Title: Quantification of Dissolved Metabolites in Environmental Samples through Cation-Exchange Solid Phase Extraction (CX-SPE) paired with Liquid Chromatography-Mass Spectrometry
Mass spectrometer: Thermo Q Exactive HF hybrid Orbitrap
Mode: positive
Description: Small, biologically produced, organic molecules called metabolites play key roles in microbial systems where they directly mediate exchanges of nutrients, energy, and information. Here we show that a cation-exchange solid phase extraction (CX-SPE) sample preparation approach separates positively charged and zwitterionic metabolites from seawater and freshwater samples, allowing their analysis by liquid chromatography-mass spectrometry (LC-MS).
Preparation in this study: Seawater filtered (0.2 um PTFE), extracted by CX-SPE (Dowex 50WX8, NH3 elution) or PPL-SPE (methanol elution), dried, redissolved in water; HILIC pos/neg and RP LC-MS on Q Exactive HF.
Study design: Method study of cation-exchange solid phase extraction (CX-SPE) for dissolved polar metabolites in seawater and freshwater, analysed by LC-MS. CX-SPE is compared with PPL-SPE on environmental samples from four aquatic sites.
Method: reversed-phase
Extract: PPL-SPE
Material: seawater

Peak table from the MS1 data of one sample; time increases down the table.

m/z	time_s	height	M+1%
258.280	610	1.6e5	-
95.050	613	2.9e5	9
102.092	613	1.8e5	-
188.564	614	4.0e5	-
147.044	614	8.2e4	-
319.227	614	2.7e5	24
221.117	614	1.5e5	-
458.197	615	1.4e5	38
209.077	615	1.3e5	-
240.120	615	6.6e4	-
215.090	615	1.8e5	-
124.041	616	1.2e5	-
313.228	616	7.1e4	-
442.202	616	1.6e5	28
318.301	616	1.4e5	-
207.175	616	6.3e4	-
620.292	617	7.2e4	-
399.251	617	3.3e5	21
358.980	618	9.6e4	-
188.564	618	3.7e5	-
148.025	618	1.3e5	-
309.206	618	9.5e4	-
102.092	618	1.7e5	-
319.041	618	6.8e4	-
322.296	619	1.9e5	21
305.269	619	1.6e5	20
94.546	619	1.2e5	-
327.251	619	7.0e4	-
261.243	619	8.4e4	-
163.076	620	1.8e5	-
365.137	620	1.1e5	-
343.155	620	1.0e5	-
388.212	620	1.0e5	26
126.542	620	6.1e4	-
380.150	620	8.9e4	25
222.545	621	6.0e4	-
362.306	621	6.3e4	-
102.092	622	1.9e5	-
184.038	622	6.6e4	-
312.254	622	6.2e4	-
